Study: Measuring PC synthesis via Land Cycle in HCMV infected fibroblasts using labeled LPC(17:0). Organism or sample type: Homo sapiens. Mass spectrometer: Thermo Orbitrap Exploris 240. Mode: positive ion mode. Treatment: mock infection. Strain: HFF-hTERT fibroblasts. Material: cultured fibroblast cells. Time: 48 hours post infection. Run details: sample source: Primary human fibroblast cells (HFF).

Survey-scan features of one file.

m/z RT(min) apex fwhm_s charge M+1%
679.5988 6.25 1.1e5 6 1 45
599.4285 6.25 5.0e4 3 - -
838.5605 6.26 4.6e5 7 - -
850.2512 6.26 1.5e5 4 1 85
660.4604 6.26 7.8e4 8 1 55
1213.7148 6.26 5.6e4 5 1 54
385.2738 6.26 5.4e4 8 - -
664.4914 6.27 4.1e5 7 1 41
843.5154 6.27 2.9e5 8 1 56
865.4972 6.27 1.3e5 8 1 51
821.5314 6.27 1.2e5 17 - -
549.4879 6.27 9.3e4 9 1 58
826.5440 6.27 8.8e4 5 1 65
784.5487 6.27 7.9e4 9 - -
226.2529 6.27 5.0e4 6 - -
843.6670 6.28 3.8e5 4 1 59
717.5541 6.28 1.8e5 8 1 46
831.4989 6.28 9.9e4 7 1 56
554.9317 6.28 6.5e4 3 2 60
804.6114 6.29 5.8e5 8 1 49
441.2976 6.29 4.4e5 21 1 30
800.5800 6.29 4.0e5 22 1 47
721.6454 6.29 3.4e5 8 1 54
507.3656 6.29 2.7e5 13 1 33
1040.6727 6.29 2.7e5 4 1 57
341.2687 6.29 2.5e5 13 - -
814.5569 6.29 2.4e5 13 1 51
813.5606 6.29 2.2e5 9 - -
839.5661 6.29 2.1e5 9 - -
724.4891 6.29 1.8e5 9 - -
721.5857 6.29 1.4e5 5 1 48
722.5332 6.29 1.3e5 9 - -
809.6420 6.29 1.0e5 5 1 57
566.4545 6.29 7.8e4 8 - -
608.5614 6.29 5.9e4 6 - -
337.2737 6.29 5.7e4 5 - -
767.5956 6.29 5.5e4 13 1 55
420.3191 6.30 3.9e5 20 1 16
1181.7513 6.30 2.2e5 4 1 67
795.5150 6.30 1.8e5 8 1 58
1062.6548 6.30 1.2e5 5 1 77
817.4975 6.30 8.5e4 8 1 67
773.5310 6.30 8.4e4 7 - -
809.5172 6.30 6.1e4 6 - -
504.4162 6.30 5.3e4 11 - -
790.5593 6.31 2.4e5 9 1 50
1203.7338 6.31 1.5e5 4 1 76
566.4182 6.31 7.7e4 4 - -
716.2291 6.31 7.5e4 5 1 73
592.4697 6.31 6.7e4 9 - -
277.1797 6.31 6.3e4 9 - -
819.5144 6.31 5.6e4 9 1 68
803.5226 6.32 7.7e4 8 - -
802.5592 6.32 7.0e4 11 1 56
663.5437 6.33 1.8e5 6 1 31
805.4966 6.33 1.4e5 6 1 69
325.2737 6.33 1.3e5 6 - -
845.5245 6.33 8.3e4 9 - -
743.5221 6.33 7.8e4 9 - -
738.6097 6.33 5.4e4 6 - -
783.5146 6.34 4.1e5 7 1 56
778.5595 6.34 3.3e5 6 1 51
761.5309 6.34 2.1e5 6 1 47
841.5749 6.34 1.3e5 4 1 43
268.2999 6.34 1.1e5 12 - -
888.5601 6.34 9.9e4 8 1 63
873.4821 6.34 7.0e4 6 1 54
936.6531 6.34 6.8e4 5 - -
826.5609 6.34 6.4e4 8 - -
340.2928 6.34 5.6e4 9 - -
425.3392 6.34 5.2e4 3 - -
575.5035 6.35 5.5e5 6 1 41
799.6406 6.35 4.6e5 4 1 49
835.5333 6.35 3.9e5 5 1 53
879.4970 6.35 2.4e5 5 1 52
793.6110 6.35 1.7e5 15 1 48
599.5035 6.35 1.1e5 8 - -
1047.8029 6.35 1.1e5 3 - -
829.6790 6.35 9.3e4 9 1 77
725.4917 6.35 8.5e4 9 - -
1252.7588 6.35 7.3e4 4 - -
524.4051 6.35 6.9e4 3 - -
636.4960 6.35 6.1e4 6 - -
648.4597 6.35 5.9e4 6 - -
660.4908 6.35 5.7e4 34 - -
493.3873 6.35 5.5e4 6 - -
342.2721 6.35 5.1e4 15 - -
714.5073 6.36 3.7e5 9 1 53
788.5801 6.36 2.8e5 14 1 62
765.5124 6.36 1.5e5 7 1 49
708.5405 6.36 8.5e4 16 - -
900.5601 6.36 7.9e4 6 1 57
399.3626 6.36 7.6e4 4 - -
759.4958 6.36 7.4e4 6 - -
1229.7719 6.36 7.4e4 4 1 93
893.5155 6.36 6.3e4 8 - -
705.5541 6.36 6.0e4 5 - -
734.5689 6.36 6.0e4 7 - -
947.4848 6.36 5.8e4 6 - -
782.5033 6.36 5.5e4 3 - -
